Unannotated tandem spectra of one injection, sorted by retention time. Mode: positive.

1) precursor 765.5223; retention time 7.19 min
30-100% at m/z 697.280; 680.663; 661.360; 645.315; 592.717; 510.245; 481.153; 448.826; 435.264; 397.820; 362.192; 287.287; 213.043; 177.108.

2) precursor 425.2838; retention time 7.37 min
30-100% at m/z 425.287.
5-30% at m/z 421.968; 391.911; 387.786; 366.719; 268.855; 205.045; 151.097.
0-5% at m/z 347.279.

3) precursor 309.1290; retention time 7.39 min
30-100% at m/z 309.133.
5-30% at m/z 290.845; 285.897; 258.869; 254.866; 218.864; 192.079; 160.119; 152.117.

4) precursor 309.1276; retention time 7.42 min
30-100% at m/z 309.131.
5-30% at m/z 286.046; 173.014; 162.916; 124.124; 97.099.

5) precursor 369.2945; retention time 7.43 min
30-100% at m/z 369.292.
5-30% at m/z 367.284; 235.041; 230.055; 212.082; 212.001.

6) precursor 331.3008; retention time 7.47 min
30-100% at m/z 331.304.
5-30% at m/z 329.184; 313.302; 294.265; 293.128; 291.882; 252.811; 149.057; 113.064; 113.028; 107.964; 95.003.

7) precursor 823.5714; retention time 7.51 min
30-100% at m/z 823.578.
5-30% at m/z 820.550; 819.621; 804.475; 800.982; 790.186; 733.631; 723.520; 706.083; 489.708; 474.778; 465.804; 404.708; 220.100.

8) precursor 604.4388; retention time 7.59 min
30-100% at m/z 604.442; 565.795; 162.024.
5-30% at m/z 600.640; 598.606; 556.736; 538.700; 536.770; 339.286; 337.111; 328.168; 270.896; 242.847; 115.964.

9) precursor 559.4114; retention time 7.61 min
30-100% at m/z 559.419.
5-30% at m/z 528.670; 523.372; 477.228; 472.744; 472.680; 460.809; 444.897; 420.234; 375.079; 301.198.
0-5% at m/z 553.030.

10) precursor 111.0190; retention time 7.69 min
30-100% at m/z 109.020; 101.005; 100.007; 98.959; 97.007.

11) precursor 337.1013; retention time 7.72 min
30-100% at m/z 337.104.
5-30% at m/z 334.332; 300.837; 277.187; 245.104; 208.766; 109.072; 97.103.

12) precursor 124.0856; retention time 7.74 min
30-100% at m/z 124.087; 123.090.
5-30% at m/z 124.024; 123.878.

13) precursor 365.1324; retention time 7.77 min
30-100% at m/z 365.133.
0-5% at m/z 205.233.

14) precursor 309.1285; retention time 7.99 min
30-100% at m/z 309.131.
5-30% at m/z 307.194; 293.196; 270.054; 269.034; 265.950; 241.886; 239.095; 227.170; 216.850; 158.969.

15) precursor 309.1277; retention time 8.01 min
30-100% at m/z 309.130.
5-30% at m/z 307.222; 307.107; 292.124; 288.070; 280.849; 268.287; 260.869; 193.118; 175.934; 117.089; 107.894.

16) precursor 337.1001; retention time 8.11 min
30-100% at m/z 337.105.
5-30% at m/z 335.161; 334.709; 308.872; 302.216; 199.949.

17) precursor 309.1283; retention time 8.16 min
30-100% at m/z 163.903.

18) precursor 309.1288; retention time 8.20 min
30-100% at m/z 309.132.
5-30% at m/z 293.199; 292.221; 252.869; 229.857.

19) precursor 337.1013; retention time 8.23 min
30-100% at m/z 337.101; 184.890.
5-30% at m/z 335.302; 335.255; 317.157; 313.868; 273.013; 188.909.

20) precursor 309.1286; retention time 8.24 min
30-100% at m/z 309.130.
5-30% at m/z 268.139; 185.083.

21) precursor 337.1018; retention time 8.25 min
30-100% at m/z 337.104.
5-30% at m/z 335.292; 335.197; 330.880; 318.024; 314.892; 290.858; 247.158; 226.219; 125.137; 109.091; 106.093.
0-5% at m/z 281.139.

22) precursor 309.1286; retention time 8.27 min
30-100% at m/z 309.131.
5-30% at m/z 307.145; 290.858; 273.870; 270.273; 244.844; 162.904; 95.080.

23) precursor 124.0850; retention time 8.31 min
30-100% at m/z 124.087.
5-30% at m/z 124.030; 123.089.

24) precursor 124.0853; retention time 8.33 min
30-100% at m/z 124.087.
5-30% at m/z 124.057; 124.037; 123.960; 123.136; 123.093.

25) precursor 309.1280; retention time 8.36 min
30-100% at m/z 309.130.
5-30% at m/z 301.072; 261.890; 258.866; 220.869; 175.031; 149.021; 141.005.
0-5% at m/z 292.297; 280.899.

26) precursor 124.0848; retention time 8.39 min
30-100% at m/z 124.086; 123.093.
5-30% at m/z 124.041; 123.964.

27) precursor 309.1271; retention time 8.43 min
30-100% at m/z 307.088; 270.276; 225.219; 219.869; 216.108; 184.885; 101.061.

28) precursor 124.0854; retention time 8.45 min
30-100% at m/z 124.086.
5-30% at m/z 124.032; 123.990; 123.966; 123.090.

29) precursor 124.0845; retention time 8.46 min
30-100% at m/z 124.087.
5-30% at m/z 124.037; 123.088.

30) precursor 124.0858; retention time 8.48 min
30-100% at m/z 124.088.
5-30% at m/z 118.940.

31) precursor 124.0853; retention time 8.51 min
30-100% at m/z 124.086.
5-30% at m/z 124.042; 123.105; 123.089.
0-5% at m/z 123.904.

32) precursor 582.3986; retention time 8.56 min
30-100% at m/z 582.403.
5-30% at m/z 579.554; 544.354; 533.761; 417.032; 347.282; 344.803; 331.214; 302.157; 250.863; 243.167; 233.176; 173.153; 115.003.

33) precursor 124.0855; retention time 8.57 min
30-100% at m/z 124.086.
5-30% at m/z 124.046; 123.964; 123.091.

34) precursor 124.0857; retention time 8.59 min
30-100% at m/z 124.086.
5-30% at m/z 83.062.

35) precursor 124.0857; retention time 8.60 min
30-100% at m/z 124.086.
5-30% at m/z 82.025.

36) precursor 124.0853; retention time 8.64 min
30-100% at m/z 124.086.
5-30% at m/z 124.128; 124.038; 123.092.

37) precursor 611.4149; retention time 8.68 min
30-100% at m/z 609.442; 487.341; 431.288; 429.278; 348.838; 346.710; 330.257; 301.226; 272.202; 232.189; 214.156; 173.151; 117.093; 115.111.

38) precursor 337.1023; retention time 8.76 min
30-100% at m/z 335.171; 280.114; 258.859; 226.243; 204.058; 184.885.
5-30% at m/z 124.028.

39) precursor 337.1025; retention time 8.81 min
30-100% at m/z 337.106.
5-30% at m/z 335.192; 317.190; 245.892; 165.964.
0-5% at m/z 145.087.

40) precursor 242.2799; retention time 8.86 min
30-100% at m/z 225.181.

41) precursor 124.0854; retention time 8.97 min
30-100% at m/z 124.086.
0-5% at m/z 122.062.

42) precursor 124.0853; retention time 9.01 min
30-100% at m/z 124.087.
5-30% at m/z 83.061.

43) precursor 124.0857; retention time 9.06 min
30-100% at m/z 124.086.
5-30% at m/z 124.050; 124.025; 123.855; 123.091.

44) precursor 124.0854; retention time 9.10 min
30-100% at m/z 124.087.
5-30% at m/z 107.058.

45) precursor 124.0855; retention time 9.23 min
30-100% at m/z 124.086; 123.091.
5-30% at m/z 124.157; 124.035; 123.966; 123.879.

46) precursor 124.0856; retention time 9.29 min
30-100% at m/z 124.087.
5-30% at m/z 107.058.

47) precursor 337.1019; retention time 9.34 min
30-100% at m/z 337.105.
5-30% at m/z 335.213; 320.334; 291.250; 277.150; 267.192; 251.120; 215.182; 200.006; 184.883; 170.930; 151.112; 138.142; 97.103.

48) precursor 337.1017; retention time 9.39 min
30-100% at m/z 337.105.
5-30% at m/z 184.891; 167.918; 151.087; 140.065; 110.106.
0-5% at m/z 155.111.

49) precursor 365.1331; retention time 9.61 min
30-100% at m/z 365.135.
5-30% at m/z 363.165; 362.775; 345.769; 339.250; 298.877; 238.141; 233.170; 208.872; 180.057; 140.971; 127.146.

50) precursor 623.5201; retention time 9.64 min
30-100% at m/z 623.518; 455.248.
5-30% at m/z 540.004; 417.076; 407.791; 374.258; 354.238; 335.186; 290.848; 284.252; 226.957; 216.917; 158.961; 135.006.

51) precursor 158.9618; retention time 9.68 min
30-100% at m/z 90.975.
5-30% at m/z 158.961; 92.098.

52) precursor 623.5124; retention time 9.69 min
30-100% at m/z 623.521.
5-30% at m/z 486.342; 408.937; 398.967; 387.229; 385.100; 325.188; 321.332; 291.007; 284.256; 282.168; 256.959; 216.944; 80.950.

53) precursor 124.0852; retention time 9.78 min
30-100% at m/z 124.086.
5-30% at m/z 107.053.

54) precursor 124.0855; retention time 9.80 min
30-100% at m/z 124.086.
5-30% at m/z 124.031; 123.961; 123.094.

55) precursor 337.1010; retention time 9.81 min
30-100% at m/z 337.102.
5-30% at m/z 335.175; 278.281; 270.974; 249.109; 223.007; 208.909; 150.928.
0-5% at m/z 260.299; 105.931.

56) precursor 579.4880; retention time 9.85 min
30-100% at m/z 579.493; 577.014.
5-30% at m/z 577.507; 576.497; 429.007; 359.043; 356.963; 342.853; 296.108; 251.008; 241.047; 190.901; 164.096; 118.079.

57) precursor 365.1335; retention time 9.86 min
30-100% at m/z 365.136.
5-30% at m/z 319.011; 310.125; 305.175; 302.353; 299.128; 244.096; 242.872; 230.985; 227.953; 226.953; 166.126; 158.953; 151.094.

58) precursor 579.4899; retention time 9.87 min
30-100% at m/z 579.495.
5-30% at m/z 577.813; 577.521; 546.986; 539.429; 408.880; 342.775; 330.836; 284.820; 254.259; 234.174; 216.920; 164.916; 101.073.

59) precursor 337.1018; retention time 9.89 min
30-100% at m/z 337.107.
5-30% at m/z 335.169; 317.211; 297.260; 281.135; 242.825; 218.925; 82.949.
0-5% at m/z 333.911.

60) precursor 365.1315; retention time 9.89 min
30-100% at m/z 365.133.
5-30% at m/z 363.100; 358.127; 349.158; 332.337; 327.101; 298.931; 243.095; 226.953; 198.857; 170.024.
0-5% at m/z 176.874.

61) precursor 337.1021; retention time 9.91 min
30-100% at m/z 337.104.
5-30% at m/z 335.227; 135.117.
0-5% at m/z 240.985.

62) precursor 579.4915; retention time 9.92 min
30-100% at m/z 579.489; 164.921.
5-30% at m/z 577.387; 539.396; 510.931; 414.768; 409.061; 371.872; 340.776; 290.966; 283.272; 243.940; 238.897; 229.212.

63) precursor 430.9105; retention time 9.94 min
30-100% at m/z 226.950.
5-30% at m/z 429.312; 429.277; 429.246; 386.868; 362.910; 315.182; 294.930; 244.999; 230.985; 228.953; 184.893; 158.963.

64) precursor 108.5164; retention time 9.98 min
30-100% at m/z 101.009; 100.013; 98.015; 97.011; 90.946; 89.962; 87.002; 82.018.
5-30% at m/z 98.879; 86.003.

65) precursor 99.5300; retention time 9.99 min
30-100% at m/z 97.027; 97.011; 90.938; 89.002; 88.861; 88.026; 81.939; 80.993; 79.016; 78.998.

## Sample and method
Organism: Homo sapiens
Acquired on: maXis
Material: skin swab, chest
Clinical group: healthy
Time: Week 5
Method: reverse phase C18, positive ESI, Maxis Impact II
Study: Lululemon clothes study
